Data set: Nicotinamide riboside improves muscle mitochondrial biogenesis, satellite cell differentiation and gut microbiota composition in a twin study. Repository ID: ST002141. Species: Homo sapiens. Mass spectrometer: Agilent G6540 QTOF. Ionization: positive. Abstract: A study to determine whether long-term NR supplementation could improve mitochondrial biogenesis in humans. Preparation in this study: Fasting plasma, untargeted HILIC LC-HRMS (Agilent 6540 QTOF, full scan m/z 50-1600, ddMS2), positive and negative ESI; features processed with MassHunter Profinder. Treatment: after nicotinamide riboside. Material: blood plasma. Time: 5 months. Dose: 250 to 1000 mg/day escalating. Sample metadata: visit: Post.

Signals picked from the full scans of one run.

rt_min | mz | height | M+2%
6.16 | 141.958 | 6.4e2 | -
6.16 | 316.322 | 6.3e2 | -
6.16 | 152.038 | 6.3e2 | -
6.16 | 155.119 | 3.9e2 | -
6.16 | 156.114 | 3.9e2 | -
6.17 | 288.290 | 1.4e3 | -
6.17 | 167.013 | 6.9e2 | -
6.17 | 145.985 | 6.3e2 | -
6.17 | 754.621 | 4.3e2 | -
6.17 | 358.093 | 4.2e2 | -
6.18 | 223.988 | 8.9e2 | -
6.18 | 340.352 | 4.0e2 | -
6.19 | 322.286 | 5.6e2 | -
6.19 | 234.222 | 3.8e2 | -
6.20 | 364.341 | 1.1e3 | -
6.20 | 272.231 | 8.1e2 | -
6.20 | 149.023 | 7.7e2 | -
6.20 | 584.471 | 7.3e2 | -
6.20 | 139.051 | 5.9e2 | -
6.21 | 243.287 | 5.2e2 | -
6.21 | 312.326 | 4.7e2 | -
6.21 | 155.117 | 4.2e2 | -
6.21 | 369.383 | 3.7e2 | -
6.22 | 195.122 | 1.8e3 | -
6.22 | 182.962 | 6.7e2 | -
6.22 | 116.070 | 4.1e2 | -
6.22 | 513.419 | 3.8e2 | -
6.23 | 182.984 | 6.9e2 | -
6.23 | 114.065 | 4.0e2 | -
6.24 | 336.314 | 6.2e2 | -
6.24 | 398.373 | 4.9e2 | -
6.25 | 225.133 | 6.4e2 | -
6.25 | 226.178 | 4.0e2 | -
6.25 | 155.081 | 4.0e2 | -
6.26 | 162.076 | 8.6e2 | -
6.26 | 251.184 | 6.5e2 | -
6.26 | 210.161 | 4.7e2 | -
6.26 | 234.999 | 4.6e2 | -
6.26 | 541.451 | 4.1e2 | -
6.27 | 663.454 | 1.4e3 | -
6.27 | 227.174 | 8.4e2 | -
6.27 | 199.180 | 3.9e2 | -
6.28 | 168.123 | 1.2e3 | -
6.28 | 208.134 | 5.0e2 | -
6.28 | 285.297 | 3.7e2 | -
6.30 | 331.093 | 1.9e3 | -
6.30 | 369.047 | 1.9e3 | -
6.30 | 152.032 | 1.2e3 | -
6.30 | 556.443 | 8.1e2 | -
6.30 | 578.104 | 7.2e2 | -
6.30 | 162.112 | 5.5e2 | -
6.30 | 794.651 | 4.0e2 | -
6.30 | 146.080 | 3.8e2 | -
6.31 | 151.048 | 1.4e3 | -
6.31 | 315.128 | 1.3e3 | -
6.31 | 346.059 | 1.2e3 | -
6.31 | 159.150 | 1.0e3 | -
6.31 | 809.524 | 9.4e2 | -
6.31 | 359.092 | 8.8e2 | -
6.31 | 199.131 | 7.4e2 | -
6.31 | 499.143 | 7.3e2 | -
6.31 | 540.235 | 6.0e2 | -
6.31 | 416.147 | 5.9e2 | -
6.31 | 239.149 | 5.7e2 | -
6.31 | 371.048 | 4.8e2 | -
6.31 | 521.126 | 4.0e2 | -
6.32 | 129.065 | 7.3e2 | -
6.32 | 469.392 | 5.5e2 | -
6.32 | 111.055 | 5.0e2 | -
6.32 | 162.127 | 4.4e2 | -
6.32 | 150.112 | 4.1e2 | -
6.33 | 184.145 | 1.8e3 | -
6.33 | 309.987 | 1.2e3 | -
6.33 | 643.270 | 5.5e2 | -
6.36 | 378.323 | 5.5e2 | -
6.36 | 195.185 | 4.7e2 | -
6.36 | 585.477 | 3.8e2 | -
6.37 | 571.460 | 6.6e2 | -
6.38 | 104.071 | 1.9e3 | -
6.38 | 190.119 | 6.0e2 | -
6.38 | 513.418 | 4.4e2 | -
6.38 | 289.291 | 4.0e2 | -
6.38 | 167.013 | 3.8e2 | -
6.39 | 272.233 | 3.9e2 | -
6.39 | 369.385 | 3.7e2 | -
6.40 | 239.147 | 6.2e2 | -
6.40 | 171.148 | 5.7e2 | -
6.40 | 428.338 | 5.0e2 | -
6.40 | 152.117 | 4.8e2 | -
6.40 | 425.370 | 3.8e2 | -
6.41 | 312.362 | 7.7e2 | -
6.41 | 389.973 | 7.1e2 | -
6.41 | 203.064 | 6.0e2 | -
6.41 | 488.949 | 4.8e2 | -
6.41 | 311.313 | 4.4e2 | -
6.42 | 478.063 | 1.8e3 | -
6.42 | 479.071 | 1.5e3 | -
6.43 | 824.071 | 1.2e3 | -
6.43 | 212.144 | 1.0e3 | -
6.43 | 308.294 | 9.5e2 | -
6.43 | 1405.016 | 6.5e2 | -
6.43 | 1082.995 | 6.1e2 | -
6.43 | 1058.009 | 6.0e2 | -
6.43 | 788.955 | 5.1e2 | -
6.43 | 1113.929 | 4.9e2 | -
6.43 | 322.286 | 4.7e2 | -
6.43 | 116.033 | 4.4e2 | -
6.43 | 364.306 | 3.9e2 | -
6.44 | 1384.039 | 1.5e3 | -
6.44 | 160.060 | 1.5e3 | -
6.44 | 1059.007 | 1.3e3 | -
6.44 | 1383.033 | 9.5e2 | -
6.44 | 1405.004 | 7.2e2 | -
6.44 | 1435.960 | 6.4e2 | -
6.44 | 1382.031 | 6.1e2 | -
6.44 | 1075.974 | 5.6e2 | -
6.44 | 116.070 | 5.3e2 | -
6.44 | 409.371 | 5.1e2 | -
6.44 | 546.483 | 4.3e2 | -
6.44 | 453.397 | 4.0e2 | -
6.44 | 1074.980 | 3.9e2 | -
6.44 | 1057.011 | 3.9e2 | -
6.45 | 1036.028 | 1.5e3 | -
6.45 | 1436.952 | 1.4e3 | 74
6.45 | 344.014 | 1.3e3 | -
6.45 | 302.020 | 9.7e2 | -
6.45 | 690.022 | 9.4e2 | -
6.45 | 1091.949 | 8.9e2 | 36
6.45 | 235.094 | 7.6e2 | -
6.45 | 1035.026 | 6.7e2 | -
6.45 | 377.326 | 6.0e2 | -
6.45 | 132.066 | 5.7e2 | -
6.45 | 1080.986 | 5.4e2 | -
6.45 | 382.996 | 4.6e2 | -
6.45 | 1132.950 | 4.1e2 | -
6.45 | 282.278 | 3.8e2 | -
6.45 | 679.511 | 3.7e2 | -
6.45 | 1404.015 | 3.7e2 | -
6.46 | 276.196 | 1.3e3 | -
6.46 | 713.000 | 9.7e2 | -
6.46 | 381.986 | 9.5e2 | -
6.46 | 565.567 | 5.7e2 | -
6.46 | 226.184 | 5.7e2 | -
6.46 | 527.432 | 5.6e2 | -
6.46 | 157.061 | 5.5e2 | -
6.46 | 398.373 | 5.1e2 | -
6.46 | 1090.951 | 4.9e2 | -
6.46 | 139.051 | 4.4e2 | -
6.46 | 468.092 | 4.2e2 | -
6.46 | 382.991 | 4.1e2 | -
6.46 | 1427.994 | 4.0e2 | -
6.46 | 316.323 | 3.7e2 | -
6.47 | 786.954 | 8.7e2 | -
6.47 | 1081.991 | 7.7e2 | -
6.47 | 1439.959 | 6.4e2 | -
6.47 | 1407.015 | 5.8e2 | -
6.47 | 199.125 | 5.5e2 | -
6.47 | 146.081 | 5.5e2 | -
6.47 | 734.980 | 4.7e2 | -
6.47 | 746.942 | 4.6e2 | -
6.47 | 675.677 | 4.5e2 | -
6.47 | 481.979 | 4.0e2 | -
6.47 | 303.027 | 3.8e2 | -
6.48 | 735.983 | 7.5e2 | -
6.48 | 142.095 | 5.4e2 | -
6.48 | 1097.961 | 5.2e2 | -
6.48 | 547.489 | 5.0e2 | -
6.48 | 181.170 | 4.4e2 | -
6.48 | 428.336 | 4.1e2 | -
6.49 | 244.191 | 9.7e2 | -
6.49 | 716.008 | 8.4e2 | -
6.49 | 390.982 | 8.2e2 | -
6.49 | 336.323 | 5.7e2 | -
6.49 | 730.978 | 5.5e2 | -
6.49 | 712.001 | 4.3e2 | -
6.49 | 808.930 | 4.0e2 | -
6.50 | 367.991 | 2.0e3 | -
6.50 | 487.947 | 1.3e3 | -
6.50 | 537.535 | 1.1e3 | -
6.50 | 227.174 | 8.4e2 | -
6.50 | 780.634 | 7.8e2 | -
6.50 | 614.484 | 7.8e2 | -
6.50 | 208.131 | 5.8e2 | -
6.50 | 182.962 | 5.2e2 | -
6.50 | 729.969 | 4.8e2 | -
6.50 | 180.085 | 4.3e2 | -
6.52 | 370.003 | 6.2e2 | -
6.52 | 156.112 | 5.1e2 | -
6.52 | 702.537 | 4.3e2 | -
6.53 | 237.232 | 6.4e2 | -
6.53 | 600.463 | 5.4e2 | -
6.53 | 628.497 | 4.3e2 | -
6.53 | 498.395 | 3.8e2 | -
6.54 | 493.065 | 1.1e3 | -
6.54 | 84.044 | 8.3e2 | -
6.54 | 102.055 | 7.8e2 | -
6.54 | 544.094 | 5.9e2 | -
6.55 | 522.113 | 1.2e3 | -
6.55 | 521.105 | 9.0e2 | -
6.55 | 113.071 | 8.7e2 | -
6.55 | 115.087 | 4.2e2 | -
6.55 | 385.347 | 3.9e2 | -
6.56 | 394.165 | 8.5e2 | -
6.56 | 497.422 | 5.4e2 | -
6.56 | 226.180 | 4.6e2 | -
6.56 | 150.112 | 4.5e2 | -
6.56 | 546.491 | 4.1e2 | -
6.57 | 114.055 | 7.1e2 | -
6.57 | 239.150 | 6.3e2 | -
6.57 | 336.316 | 5.6e2 | -
6.57 | 358.369 | 5.0e2 | -
6.57 | 157.132 | 4.3e2 | -
6.57 | 195.187 | 3.7e2 | -
6.58 | 196.061 | 7.3e2 | -
6.58 | 513.418 | 4.9e2 | -
6.58 | 393.288 | 4.0e2 | -
6.58 | 133.101 | 3.9e2 | -
6.59 | 199.131 | 7.3e2 | -
6.59 | 116.071 | 5.1e2 | -
6.59 | 167.012 | 5.0e2 | -
6.59 | 237.234 | 4.8e2 | -
6.59 | 141.066 | 4.1e2 | -
6.60 | 219.098 | 6.2e2 | -
6.60 | 266.223 | 5.5e2 | -
6.61 | 336.321 | 8.3e2 | -
6.61 | 229.198 | 6.1e2 | -
6.62 | 172.957 | 5.9e2 | -
6.63 | 130.159 | 2.0e3 | -
6.63 | 128.081 | 4.4e2 | -
6.64 | 193.142 | 8.3e2 | -
6.65 | 272.236 | 4.4e2 | -
6.66 | 122.054 | 1.0e3 | -
6.66 | 212.143 | 9.2e2 | -
6.66 | 754.619 | 6.5e2 | -
6.66 | 428.383 | 5.5e2 | -
6.66 | 90.935 | 4.7e2 | -
6.66 | 182.962 | 4.2e2 | -
6.66 | 145.076 | 4.0e2 | -
6.68 | 165.112 | 3.9e2 | -
6.69 | 398.977 | 5.2e2 | -
6.69 | 123.055 | 4.6e2 | -
6.69 | 210.159 | 3.7e2 | -
6.70 | 483.408 | 6.5e2 | -
6.70 | 289.293 | 4.3e2 | -
6.70 | 382.928 | 3.8e2 | -
6.71 | 367.987 | 4.5e2 | -
6.71 | 282.279 | 4.1e2 | -
6.72 | 419.998 | 1.0e3 | -
6.73 | 243.287 | 6.2e2 | -
6.73 | 546.488 | 5.2e2 | -
6.73 | 420.997 | 5.1e2 | -
6.73 | 422.000 | 4.5e2 | -
6.74 | 380.340 | 5.9e2 | -
6.74 | 212.147 | 5.1e2 | -
6.75 | 229.200 | 5.1e2 | -
6.75 | 208.133 | 4.8e2 | -
6.76 | 64.015 | 1.2e3 | -
6.76 | 162.114 | 5.3e2 | -
6.76 | 195.185 | 4.8e2 | -
6.77 | 199.131 | 1.1e3 | -
6.78 | 708.506 | 5.4e2 | -
6.78 | 384.402 | 4.4e2 | -
6.79 | 584.473 | 6.4e2 | -
6.80 | 229.198 | 5.4e2 | -
6.80 | 251.186 | 5.2e2 | -
6.80 | 189.086 | 4.3e2 | -
6.80 | 184.985 | 4.1e2 | -
6.81 | 237.233 | 4.9e2 | -
6.81 | 182.962 | 4.3e2 | -
6.81 | 155.080 | 3.7e2 | -
6.82 | 125.986 | 1.0e3 | -
6.82 | 111.055 | 4.6e2 | -
6.83 | 142.097 | 5.3e2 | -
6.83 | 139.049 | 4.6e2 | -
6.83 | 428.386 | 4.5e2 | -
6.84 | 341.899 | 6.4e2 | -
6.84 | 325.201 | 4.7e2 | -
6.84 | 235.000 | 3.8e2 | -
6.85 | 754.621 | 5.7e2 | -
6.85 | 146.081 | 3.9e2 | -
6.86 | 175.144 | 1.1e3 | -
6.86 | 436.341 | 9.7e2 | -
6.86 | 513.419 | 5.3e2 | -
6.86 | 279.160 | 4.2e2 | -
6.86 | 348.020 | 3.8e2 | -
6.87 | 157.132 | 6.2e2 | -
6.87 | 780.630 | 5.2e2 | -
6.89 | 114.091 | 4.8e2 | -
6.89 | 437.345 | 4.7e2 | -
6.89 | 273.251 | 3.9e2 | -
6.89 | 226.157 | 3.9e2 | -
6.89 | 382.927 | 3.9e2 | -
6.90 | 199.129 | 6.9e2 | -
6.90 | 316.321 | 5.8e2 | -
6.91 | 312.325 | 6.3e2 | -
6.91 | 272.233 | 4.9e2 | -
6.91 | 468.964 | 4.8e2 | -
6.91 | 707.492 | 4.5e2 | -
6.92 | 664.455 | 7.5e2 | -
6.92 | 114.055 | 6.8e2 | -
6.92 | 170.128 | 4.9e2 | -
6.92 | 181.169 | 4.0e2 | -
6.93 | 540.447 | 8.2e2 | -
6.93 | 368.996 | 6.1e2 | -
6.93 | 584.477 | 5.4e2 | -
6.93 | 237.233 | 5.1e2 | -
6.93 | 162.113 | 4.8e2 | -
6.94 | 227.175 | 9.3e2 | -
6.94 | 134.045 | 5.1e2 | -
6.94 | 157.061 | 4.1e2 | -
6.95 | 425.368 | 5.1e2 | -
6.95 | 147.113 | 4.6e2 | -
6.95 | 781.637 | 4.3e2 | -
6.95 | 369.000 | 3.9e2 | -
6.96 | 312.359 | 6.6e2 | -
6.96 | 428.337 | 6.3e2 | -
6.97 | 136.111 | 9.0e2 | -
6.98 | 754.611 | 4.4e2 | -
6.98 | 111.090 | 4.2e2 | -
6.98 | 279.158 | 4.1e2 | -
6.99 | 200.041 | 1.0e3 | -
6.99 | 387.046 | 5.9e2 | -
7.00 | 161.128 | 1.6e3 | -
7.01 | 226.159 | 8.2e2 | -
7.01 | 143.118 | 7.0e2 | -
7.02 | 109.076 | 1.1e3 | -
7.02 | 111.055 | 4.5e2 | -
7.02 | 256.000 | 4.1e2 | -
7.02 | 398.371 | 3.9e2 | -
7.02 | 679.509 | 3.8e2 | -
7.02 | 428.381 | 3.7e2 | -
7.03 | 124.038 | 5.5e2 | -
7.03 | 453.396 | 4.5e2 | -
7.03 | 340.352 | 3.8e2 | -
7.04 | 436.340 | 9.6e2 | -
7.04 | 257.222 | 4.5e2 | -
7.05 | 413.265 | 4.7e2 | -
7.05 | 199.134 | 3.9e2 | -
7.06 | 266.223 | 6.1e2 | -
7.06 | 198.160 | 6.0e2 | -
7.06 | 172.956 | 4.7e2 | -
7.07 | 584.471 | 5.1e2 | -
7.07 | 409.373 | 5.1e2 | -
7.07 | 527.433 | 5.1e2 | -
7.07 | 600.462 | 3.8e2 | -
7.07 | 145.076 | 3.7e2 | -
7.08 | 184.143 | 4.0e2 | -
7.09 | 142.098 | 7.3e2 | -
7.09 | 644.494 | 5.5e2 | -
7.09 | 210.161 | 4.1e2 | -
7.10 | 157.132 | 7.6e2 | -
7.11 | 276.196 | 9.7e2 | -
7.11 | 174.956 | 6.6e2 | -
7.11 | 165.111 | 4.6e2 | -
7.12 | 184.985 | 1.6e3 | -
7.12 | 308.294 | 7.4e2 | -
7.12 | 203.064 | 5.6e2 | -
7.13 | 186.981 | 7.1e2 | -
7.13 | 143.958 | 4.0e2 | -
7.13 | 196.151 | 3.8e2 | -
7.14 | 124.039 | 4.4e2 | -
7.15 | 512.416 | 1.1e3 | -
7.15 | 197.100 | 8.7e2 | -
7.15 | 168.123 | 7.5e2 | -
7.15 | 565.561 | 7.2e2 | -
7.16 | 212.144 | 7.7e2 | -
7.16 | 193.141 | 5.1e2 | -
7.16 | 112.039 | 4.2e2 | -
7.17 | 325.200 | 6.5e2 | -
7.17 | 176.953 | 5.3e2 | -
7.18 | 497.423 | 4.0e2 | -
7.19 | 123.055 | 4.9e2 | -
7.19 | 707.491 | 4.3e2 | -
7.20 | 272.231 | 4.7e2 | -
7.21 | 428.332 | 6.5e2 | -
7.21 | 239.148 | 4.9e2 | -
7.21 | 311.314 | 4.8e2 | -
7.21 | 754.620 | 4.2e2 | -
7.22 | 199.130 | 6.1e2 | -
7.22 | 384.401 | 4.5e2 | -
7.22 | 103.050 | 4.3e2 | -
7.23 | 227.174 | 1.1e3 | -
7.23 | 385.352 | 4.0e2 | -
7.24 | 527.438 | 4.3e2 | -
7.24 | 316.321 | 3.9e2 | -
7.25 | 428.338 | 8.3e2 | -
7.25 | 111.092 | 4.8e2 | -
7.26 | 571.461 | 5.7e2 | -
7.26 | 538.538 | 4.5e2 | -
7.27 | 380.337 | 8.5e2 | -
7.27 | 225.131 | 8.3e2 | -
7.27 | 114.065 | 5.3e2 | -
7.27 | 584.476 | 4.6e2 | -
7.28 | 229.199 | 6.1e2 | -
7.28 | 199.140 | 4.2e2 | -
7.29 | 129.103 | 9.1e2 | -
7.29 | 312.325 | 4.8e2 | -
7.30 | 312.362 | 8.7e2 | -
7.30 | 114.091 | 4.4e2 | -
7.31 | 308.294 | 7.5e2 | -
